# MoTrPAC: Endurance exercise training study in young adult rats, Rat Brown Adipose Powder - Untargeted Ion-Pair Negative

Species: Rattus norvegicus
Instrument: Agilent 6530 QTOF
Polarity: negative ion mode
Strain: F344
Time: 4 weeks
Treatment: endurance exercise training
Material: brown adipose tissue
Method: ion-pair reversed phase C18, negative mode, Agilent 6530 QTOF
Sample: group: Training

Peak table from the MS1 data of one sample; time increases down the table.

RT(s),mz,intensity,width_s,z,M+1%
864,632.258,2.1e3,21,-,-
864,269.205,2.0e3,4,-,-
864,1095.104,2.0e3,7,-,-
864,972.991,2.0e3,40,-,-
865,1084.007,3.4e3,34,-,-
865,440.143,3.2e3,6,-,-
865,1192.015,3.2e3,39,-,-
865,1030.003,3.1e3,36,-,-
865,1004.000,3.1e3,38,-,-
865,1126.007,3.1e3,21,-,-
865,1110.013,3.0e3,23,-,-
865,1068.008,2.8e3,40,-,-
865,1018.274,2.6e3,6,1,52
865,397.125,1.9e3,4,-,-
866,309.142,5.9e3,13,1,21
866,566.290,5.3e3,4,-,-
866,1194.014,3.3e3,31,-,-
866,987.999,3.2e3,37,-,-
866,1130.011,3.1e3,41,-,-
866,981.988,3.0e3,25,-,-
866,1094.008,2.9e3,40,-,-
866,1074.007,2.9e3,42,-,-
866,1096.008,2.9e3,31,-,-
866,1044.007,2.8e3,19,-,-
866,990.004,2.5e3,14,-,-
866,1018.004,2.5e3,37,-,-
866,949.992,2.4e3,24,-,-
866,957.998,2.2e3,34,-,-
866,1000.999,2.0e3,17,-,-
867,1061.913,7.7e3,10,-,-
867,520.268,5.5e3,5,-,-
867,948.238,4.6e3,7,1,44
867,1124.001,3.4e3,40,-,-
867,1090.006,3.3e3,33,-,-
867,1156.008,3.3e3,37,-,-
867,1056.004,3.2e3,28,-,-
867,1008.001,3.1e3,37,-,-
867,1032.005,2.7e3,38,-,-
867,551.301,2.2e3,25,-,-
867,972.004,2.2e3,15,-,-
867,940.000,2.2e3,32,-,-
867,913.992,2.0e3,15,-,-
867,585.325,2.0e3,19,-,-
868,503.362,9.6e3,5,1,27
868,787.221,9.2e3,7,1,39
868,872.195,8.8e3,5,1,34
868,617.272,8.6e3,7,1,53
868,354.211,7.7e3,7,1,21
868,702.246,7.5e3,7,1,34
868,976.942,7.5e3,10,-,-
868,595.290,6.4e3,7,-,-
868,957.169,6.0e3,8,1,45
868,1127.115,5.7e3,7,1,49
868,1146.885,5.6e3,10,1,29
868,1042.143,4.9e3,8,1,47
868,494.277,4.1e3,21,-,-
868,1028.002,3.4e3,34,-,-
868,494.311,3.3e3,38,-,-
868,1106.007,3.3e3,35,-,-
868,1042.002,3.1e3,29,-,-
868,1128.008,3.0e3,27,-,-
868,1070.005,2.9e3,38,-,-
868,1016.001,2.7e3,37,-,-
868,988.990,2.4e3,36,-,-
868,1061.001,2.2e3,16,-,-
868,943.993,2.1e3,24,-,-
868,947.997,2.1e3,26,-,-
868,931.990,2.0e3,26,-,-
869,280.148,4.4e3,32,-,-
869,379.142,4.1e3,8,-,-
869,1034.003,3.1e3,36,-,-
869,917.992,2.0e3,34,-,-
869,1051.001,2.0e3,15,-,-
870,794.925,5.0e3,5,-,-
870,472.322,4.5e3,5,-,-
870,1184.015,3.5e3,38,-,-
870,1098.011,2.9e3,14,-,-
870,945.997,2.2e3,37,-,-
871,389.294,5.9e3,38,1,34
871,1152.012,3.1e3,38,-,-
871,1116.009,3.0e3,24,-,-
871,1058.005,2.8e3,40,-,-
871,141.012,2.4e3,31,-,-
872,1044.296,9.6e3,7,1,44
872,291.187,3.3e3,4,-,-
872,937.993,2.1e3,29,-,-
872,468.269,2.0e3,13,-,-
873,756.225,4.1e3,5,-,-
873,841.202,3.4e3,4,-,-
873,1122.984,3.2e3,15,-,-
873,295.219,3.0e3,5,-,-
873,810.571,2.9e3,20,-,-
873,1066.278,2.9e3,8,-,-
873,671.253,2.7e3,5,-,-
873,868.036,2.6e3,7,-,-
874,498.328,5.4e3,5,-,-
874,501.303,4.2e3,4,-,-
874,611.360,3.5e3,9,-,-
874,995.995,2.8e3,21,-,-
875,853.188,3.2e3,4,-,-
